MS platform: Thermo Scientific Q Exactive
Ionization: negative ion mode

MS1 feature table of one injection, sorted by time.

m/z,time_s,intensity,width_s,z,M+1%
255.196,857,4.4e4,4,-,-
102.020,857,4.3e4,4,-,-
224.166,857,4.1e4,4,-,-
153.017,857,3.8e4,4,-,-
141.030,857,3.6e4,4,-,-
112.999,857,3.4e4,4,-,-
187.134,857,2.8e4,3,-,-
221.155,857,2.8e4,4,-,-
115.004,859,2.9e4,6,-,-
155.064,862,3.6e4,13,-,-
97.001,863,3.2e4,11,-,-
140.963,865,1.5e5,4,-,-
140.964,867,1.5e5,9,-,-
204.971,869,6.1e4,123,-,-
115.004,869,3.2e4,13,-,-
162.960,873,3.0e4,100,-,-
141.071,874,1.5e5,23,-,-
140.963,876,1.5e5,3,-,-
141.071,876,1.1e5,4,-,-
154.940,876,4.3e4,4,-,-
94.951,876,2.9e4,38,-,-
155.063,881,4.2e4,11,-,-
115.004,881,3.0e4,10,-,-
154.941,886,3.6e4,6,-,-
83.001,886,3.3e4,15,-,-
96.939,886,3.0e4,6,-,-
115.004,888,2.9e4,18,-,-
97.000,890,3.4e4,28,-,-
276.932,895,3.0e4,135,-,-
198.954,896,7.2e4,262,-,-
83.050,897,3.2e4,32,-,-
140.963,898,1.5e5,9,-,-
156.998,898,1.4e5,68,-,-
141.071,905,1.2e5,6,-,-
154.941,905,4.0e4,7,-,-
155.064,907,4.2e4,22,-,-
95.010,907,2.8e4,28,-,-
340.924,909,3.2e4,133,-,-
140.964,910,1.4e5,15,-,-
280.957,911,3.9e4,142,-,-
158.082,911,3.9e4,3,-,-
83.001,912,3.4e4,18,-,-
96.939,912,3.2e4,18,-,-
154.941,913,3.9e4,8,-,-
141.070,915,1.6e5,8,-,-
155.063,915,4.3e4,9,-,-
83.049,915,3.9e4,9,-,-
181.014,922,2.8e4,31,-,-
96.939,923,4.5e4,9,-,-
158.082,924,2.7e5,3,-,-
144.067,924,2.7e5,4,-,-
159.066,924,2.5e5,6,-,-
112.041,924,2.5e5,4,-,-
92.975,924,2.5e5,4,-,-
171.066,924,2.4e5,6,-,-
92.034,924,2.3e5,3,-,-
126.056,924,2.2e5,6,-,-
157.050,924,2.0e5,4,-,-
140.963,924,1.9e5,9,-,-
105.017,924,1.8e5,4,-,-
113.025,924,1.7e5,7,-,-
173.082,924,1.7e5,6,-,-
131.035,924,1.6e5,14,-,-
72.993,924,1.4e5,3,-,-
172.098,924,1.4e5,4,-,-
116.973,924,1.4e5,4,-,-
127.015,924,1.3e5,4,-,-
145.087,924,1.2e5,7,-,-
99.009,924,1.1e5,4,-,-
122.025,924,9.5e4,8,-,-
102.020,924,8.5e4,4,-,-
112.999,924,8.1e4,3,-,-
243.010,924,8.1e4,52,-,-
94.972,924,7.8e4,4,-,-
110.025,924,7.4e4,7,-,-
142.051,924,7.2e4,6,-,-
169.051,924,6.8e4,4,-,-
153.017,924,6.7e4,4,-,-
141.030,924,6.6e4,5,-,-
143.035,924,5.9e4,9,-,-
84.022,924,4.6e4,9,-,-
144.992,924,4.5e4,4,-,-
112.015,924,4.4e4,4,-,-
197.082,924,4.4e4,13,-,-
140.072,924,3.9e4,7,-,-
165.038,924,3.8e4,6,-,-
239.129,924,3.4e4,4,-,-
156.067,924,3.3e4,21,-,-
253.144,924,3.0e4,7,-,-
155.035,924,3.0e4,30,-,-
115.004,925,4.7e4,14,-,-
100.004,925,9.8e4,7,-,-
159.103,925,8.4e4,7,-,-
127.997,925,7.0e4,7,-,-
88.004,925,6.6e4,18,-,-
127.077,925,6.5e4,7,-,-
139.020,925,4.3e4,8,-,-
186.113,925,4.0e4,5,-,-
305.023,925,3.2e4,7,-,-
299.006,925,3.2e4,17,-,-
130.061,926,2.7e5,4,-,-
131.071,926,2.3e5,7,-,-
293.176,926,1.8e5,6,1,16
124.052,926,1.7e5,7,-,-
127.001,926,1.6e5,11,-,-
118.051,926,1.4e5,6,-,-
137.036,926,1.0e5,9,-,-
86.025,926,9.7e4,5,-,-
299.202,926,8.5e4,29,-,-
124.040,926,8.3e4,6,-,-
213.150,926,7.9e4,7,-,-
271.228,926,6.0e4,4,-,-
116.044,926,5.7e4,46,-,-
173.118,926,5.7e4,7,-,-
352.213,926,4.6e4,4,-,-
257.139,926,3.5e4,9,-,-
303.145,926,3.4e4,17,-,-
315.145,926,3.2e4,17,-,-
165.997,926,3.2e4,6,-,-
105.955,926,3.1e4,16,-,-
152.072,926,2.8e4,6,-,-
164.072,927,8.9e4,6,-,-
88.040,927,7.9e4,6,-,-
74.024,927,2.4e5,6,-,-
140.964,927,1.7e5,4,-,-
102.056,927,1.4e5,5,-,-
173.957,927,5.5e4,91,-,-
155.947,927,3.3e4,42,-,-
143.092,927,2.9e4,3,-,-
104.035,927,2.8e4,5,-,-
157.108,927,2.7e4,3,-,-
141.071,928,1.6e5,5,-,-
99.047,928,7.4e4,6,-,-
87.020,928,6.5e4,14,-,-
196.994,928,6.1e4,75,-,-
136.077,928,2.9e4,13,-,-
158.939,928,1.7e5,23,-,-
134.865,928,5.4e4,98,-,-
134.866,928,3.6e4,144,-,-
213.015,930,5.7e4,300,-,-
174.955,930,4.3e4,94,-,-
505.988,930,3.5e4,13,-,-
132.868,931,9.1e4,144,-,-
224.803,931,4.1e4,14,-,-
314.946,931,3.5e4,19,-,-
174.992,932,2.0e5,22,-,-
141.070,932,1.4e5,7,-,-
260.976,932,8.5e4,369,-,-
99.006,932,2.5e5,7,-,-
96.976,932,1.7e5,12,-,-
140.963,932,1.4e5,11,-,-
217.836,932,6.0e4,12,-,-
189.040,932,4.2e4,23,-,-
278.000,932,3.5e4,14,-,-
313.931,933,3.8e4,5,-,-
175.025,933,3.8e4,21,-,-
124.052,933,2.7e5,2,-,-
95.025,933,2.1e5,6,-,-
134.895,933,1.8e5,14,-,-
82.041,933,1.6e5,29,1,11
269.212,933,1.6e5,2,-,-
297.243,933,1.3e5,2,-,-
117.929,933,1.2e5,12,-,-
271.228,933,1.1e5,3,-,-
125.036,933,9.5e4,4,-,-
99.047,933,9.0e4,5,-,-
129.077,933,8.8e4,4,-,-
98.972,933,8.8e4,5,-,-
151.051,933,8.7e4,6,-,-
158.082,933,8.7e4,5,-,-
144.045,933,8.2e4,8,-,-
144.067,933,8.1e4,5,-,-
224.166,933,7.4e4,5,-,-
132.057,933,7.0e4,2,-,-
115.004,933,6.9e4,13,-,-
391.021,933,6.7e4,4,-,-
179.056,933,6.6e4,15,-,-
138.067,933,6.2e4,5,-,-
165.067,933,6.1e4,7,-,-
298.931,933,6.0e4,19,-,-
110.036,933,5.6e4,26,-,-
255.196,933,5.4e4,5,-,-
92.025,933,4.8e4,11,-,-
241.108,933,4.3e4,15,-,-
221.155,933,4.3e4,4,-,-
150.067,933,4.3e4,5,-,-
187.134,933,4.2e4,13,-,-
139.051,933,4.0e4,19,-,-
299.259,933,3.8e4,5,-,-
152.047,933,3.8e4,6,-,-
227.165,933,3.7e4,7,-,-
213.113,933,3.5e4,11,-,-
157.108,933,3.4e4,5,-,-
221.067,933,3.2e4,34,-,-
201.150,933,3.1e4,7,-,-
219.051,933,3.0e4,17,-,-
140.035,933,2.9e4,10,-,-
118.927,933,2.8e4,15,-,-
171.910,933,2.7e4,6,-,-
97.000,934,1.8e5,4,-,-
